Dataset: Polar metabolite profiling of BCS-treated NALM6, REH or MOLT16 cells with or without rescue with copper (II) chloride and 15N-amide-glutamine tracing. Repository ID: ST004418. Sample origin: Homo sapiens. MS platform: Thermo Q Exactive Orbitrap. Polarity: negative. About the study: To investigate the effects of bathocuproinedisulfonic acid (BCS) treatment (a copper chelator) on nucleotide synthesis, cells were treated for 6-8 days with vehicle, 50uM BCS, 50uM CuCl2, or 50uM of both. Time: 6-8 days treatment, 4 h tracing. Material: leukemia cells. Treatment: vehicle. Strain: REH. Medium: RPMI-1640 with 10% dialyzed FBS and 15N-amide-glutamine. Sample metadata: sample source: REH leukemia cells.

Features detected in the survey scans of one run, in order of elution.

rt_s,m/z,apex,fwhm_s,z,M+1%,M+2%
620,342.076,2.4e5,7,-,-,-
620,233.008,2.3e5,10,-,-,-
620,673.071,2.1e5,9,-,-,-
620,295.067,2.0e5,4,-,-,-
620,641.064,1.8e5,6,-,-,-
620,313.005,1.6e5,17,-,-,-
620,283.008,1.6e5,6,-,-,-
620,421.003,1.5e5,10,-,-,-
621,251.018,4.0e5,19,-,-,-
621,386.056,2.1e5,12,-,-,-
622,411.048,2.3e6,22,-,-,-
622,520.992,1.2e6,17,1,20,-
622,635.042,9.1e5,16,-,-,-
622,103.004,6.6e5,44,-,-,-
622,539.003,6.2e5,14,1,18,-
622,281.029,5.7e5,22,1,24,-
622,128.982,5.0e5,17,-,-,-
622,276.988,3.1e5,6,-,-,-
622,602.075,2.4e5,15,-,-,-
622,429.021,1.8e5,4,-,-,-
623,618.034,3.3e5,16,-,-,-
623,487.022,2.6e5,26,-,-,-
623,365.995,1.5e5,6,-,-,-
623,503.983,1.5e5,20,-,-,-
623,128.037,1.9e6,88,-,-,-
623,405.030,1.0e6,20,-,-,-
623,76.970,6.8e5,145,-,-,-
623,504.010,4.9e5,10,-,-,-
623,213.003,3.7e5,16,-,-,-
623,235.028,2.6e5,10,-,-,-
623,319.048,2.5e5,4,-,-,-
623,86.987,2.2e5,23,-,-,-
623,381.015,2.0e5,3,-,-,-
623,334.079,1.7e5,4,-,-,-
623,387.058,1.6e5,4,-,-,-
623,407.007,1.5e5,3,-,-,-
623,234.063,1.5e5,4,-,-,-
623,381.080,1.5e5,7,-,-,-
625,87.006,9.6e5,6,-,-,-
625,112.990,6.5e5,38,-,-,-
625,86.033,6.1e5,20,-,-,-
625,191.033,5.6e5,9,-,-,-
625,428.950,4.6e5,23,1,28,-
625,216.021,3.2e5,7,-,-,-
625,229.977,2.7e5,3,-,-,-
625,141.021,2.6e5,7,-,-,-
625,377.035,2.5e5,10,-,-,-
625,423.056,2.0e5,4,-,-,-
625,421.040,1.8e5,13,-,-,-
625,654.055,1.6e5,6,-,-,-
626,615.016,3.6e5,9,-,-,-
626,505.033,3.4e5,23,-,-,-
626,504.037,1.6e5,4,-,-,-
626,376.041,1.5e5,4,-,-,-
626,379.089,1.5e5,6,-,-,-
628,129.026,8.7e5,10,-,-,-
628,129.027,7.4e5,6,-,-,-
628,110.026,5.1e5,46,-,-,-
628,130.016,3.9e5,13,-,-,-
628,422.989,3.6e5,12,-,-,-
628,172.027,3.2e5,19,-,-,-
628,258.985,2.7e5,6,-,-,-
628,251.042,2.3e5,8,-,-,-
628,587.996,1.9e5,6,-,-,-
628,274.058,1.8e5,4,-,-,-
628,406.993,1.7e5,25,-,-,-
628,651.037,1.7e5,8,-,-,-
628,156.014,1.7e5,7,-,-,-
628,229.987,1.5e5,5,-,-,-
628,523.043,1.5e5,12,-,-,-
629,382.064,3.6e5,3,-,-,-
629,259.985,3.6e5,8,-,-,-
629,338.074,2.0e5,6,-,-,-
629,89.025,2.1e6,9,-,-,-
629,440.999,1.2e6,11,1,15,-
629,421.025,1.2e6,18,-,-,-
629,427.959,1.0e6,22,-,-,-
629,183.972,8.4e5,23,-,-,-
629,147.039,7.9e5,10,-,-,-
629,119.000,6.2e5,7,-,-,-
629,439.036,5.3e5,13,1,26,-
629,233.012,5.0e5,12,-,-,-
629,140.037,4.8e5,7,-,-,-
629,633.026,3.4e5,8,-,-,-
629,518.977,3.4e5,11,-,-,-
629,207.005,3.1e5,6,-,-,-
629,631.011,2.3e5,9,-,-,-
629,599.057,2.2e5,6,-,-,-
629,83.025,2.0e5,38,-,-,-
630,452.994,2.5e5,12,-,-,-
630,437.034,1.7e5,11,-,-,-
630,184.026,1.3e6,13,-,-,-
630,227.962,7.9e5,22,-,-,-
630,189.023,7.4e5,13,-,-,-
630,166.016,3.8e5,19,-,-,-
630,520.005,2.8e5,12,-,-,-
630,368.009,2.4e5,13,-,-,-
630,77.013,1.9e5,10,-,-,-
630,147.020,1.5e5,6,-,-,-
632,536.987,2.1e5,13,-,-,-
